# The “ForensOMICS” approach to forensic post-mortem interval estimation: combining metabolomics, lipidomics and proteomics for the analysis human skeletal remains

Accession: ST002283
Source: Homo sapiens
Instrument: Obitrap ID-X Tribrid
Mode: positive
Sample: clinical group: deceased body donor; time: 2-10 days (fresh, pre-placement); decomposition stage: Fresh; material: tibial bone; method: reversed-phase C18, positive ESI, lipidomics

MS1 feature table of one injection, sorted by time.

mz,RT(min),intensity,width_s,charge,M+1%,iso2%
540.4490,0.05,8.7e5,9,1,40,-
584.4751,0.05,7.8e5,3,1,35,-
733.5204,0.06,1.4e6,10,-,-,-
813.5753,0.06,1.3e6,4,-,-,-
496.4230,0.06,1.2e6,9,1,30,-
466.4122,0.06,1.1e6,3,1,23,-
422.3862,0.06,1.1e6,4,1,25,-
510.4384,0.06,1.1e6,3,1,28,-
452.3967,0.06,9.9e5,4,1,28,-
378.3599,0.06,9.5e5,4,-,-,-
770.5525,0.06,8.3e5,5,-,-,-
857.6013,0.06,7.3e5,4,2,92,-
628.5014,0.06,7.1e5,4,-,-,-
554.4645,0.06,6.4e5,3,1,35,-
776.5751,0.06,5.7e5,4,-,-,-
554.4644,0.44,7.4e5,2,1,43,-
598.4907,0.44,5.4e5,2,-,-,-
814.0769,0.54,1.0e6,13,1,20,-
792.5652,0.54,7.5e5,44,1,19,-
505.3919,0.74,9.0e5,58,2,54,-
879.6139,0.75,5.8e5,13,-,-,-
800.0613,0.80,8.3e5,12,-,-,-
821.5724,0.80,6.5e5,19,2,98,-
621.7724,0.80,5.6e5,10,-,-,-
835.5877,0.81,1.0e6,8,2,99,-
510.4384,0.81,9.5e5,9,1,28,-
857.6012,0.81,7.6e5,13,1,49,-
690.4974,0.81,7.1e5,19,-,-,-
756.5369,0.81,5.3e5,9,-,-,-
904.6954,0.81,5.3e5,13,1,47,-
527.9063,0.82,7.3e5,65,2,39,-
581.7043,1.51,7.4e5,6,3,71,-
523.0026,1.52,7.4e5,5,3,89,-
841.5249,1.52,7.2e5,5,2,84,-
863.5387,1.52,6.2e5,6,2,108,-
709.4472,1.53,1.4e6,4,-,-,-
797.4999,1.53,1.4e6,4,2,73,-
731.4605,1.53,1.1e6,6,2,88,-
775.4864,1.53,9.3e5,4,2,94,-
508.3273,1.53,8.7e5,5,-,-,-
567.0289,1.53,8.6e5,3,3,79,-
820.0144,1.53,7.4e5,6,2,63,-
835.5863,1.53,7.0e5,3,-,-,-
738.4505,1.53,5.7e5,3,2,75,-
665.4213,1.54,1.2e6,6,2,52,-
687.4343,1.54,1.1e6,7,2,69,-
753.4734,1.54,1.0e6,5,2,97,-
672.4113,1.54,8.7e5,6,-,-,-
493.6522,1.54,6.8e5,6,3,68,-
552.3538,1.54,6.2e5,8,3,93,-
694.4236,1.54,6.1e5,6,-,-,-
537.6782,1.55,9.8e5,7,3,94,-
596.3799,1.55,5.3e5,5,3,92,-
709.9492,1.56,8.6e5,6,2,83,-
643.4077,1.57,1.3e6,6,-,-,-
599.3817,1.57,1.1e6,6,2,39,-
628.3841,1.57,1.1e6,5,-,-,-
948.7207,1.57,7.8e5,7,-,-,-
672.9130,1.57,7.5e5,6,-,-,-
820.6010,1.57,7.3e5,7,-,-,-
1168.8521,1.57,7.1e5,7,-,-,-
650.3974,1.57,7.0e5,7,-,-,-
747.5689,1.57,6.4e5,5,-,-,-
798.3957,1.57,6.3e5,5,-,-,-
844.4427,1.57,5.8e5,3,-,-,-
837.4274,1.57,5.3e5,4,-,-,-
934.4710,1.58,5.6e5,5,-,-,-
621.3946,1.59,9.1e5,6,2,75,-
742.9038,1.59,6.0e5,3,-,-,-
533.3425,1.59,5.8e5,4,-,-,-
489.3163,1.59,5.8e5,4,-,-,-
643.9095,1.59,8.7e5,6,-,-,-
630.3483,1.59,7.4e5,7,2,53,-
658.8586,1.59,7.1e5,4,1,51,-
833.4224,1.59,7.1e5,4,2,73,-
808.4376,1.59,7.1e5,4,-,-,-
606.3714,1.59,7.0e5,6,-,-,-
737.3984,1.59,6.3e5,4,-,-,-
848.4340,1.59,6.2e5,3,-,-,-
445.2901,1.59,6.0e5,4,-,-,-
679.3760,1.59,5.9e5,5,-,-,-
881.4534,1.59,5.6e5,11,-,-,-
770.3829,1.59,5.6e5,7,-,-,-
696.3730,1.59,5.6e5,4,-,-,-
715.8842,1.59,5.3e5,4,-,-,-
652.4135,1.60,2.4e6,6,1,34,-
696.4396,1.60,1.9e6,3,1,31,-
740.4661,1.60,1.5e6,3,-,-,-
784.4917,1.60,1.0e6,3,-,-,-
828.5177,1.60,8.0e5,3,-,-,-
716.4378,1.60,7.5e5,6,2,90,-
648.3815,1.60,7.5e5,3,-,-,-
779.4137,1.60,6.8e5,5,-,-,-
562.3445,1.60,6.6e5,6,-,-,-
692.4087,1.60,6.4e5,7,-,-,-
690.3601,1.60,6.1e5,4,-,-,-
778.4184,1.60,5.7e5,4,-,-,-
577.3684,1.60,5.6e5,10,-,-,-
841.4189,1.60,5.5e5,4,-,-,-
685.8834,1.60,5.4e5,6,-,-,-
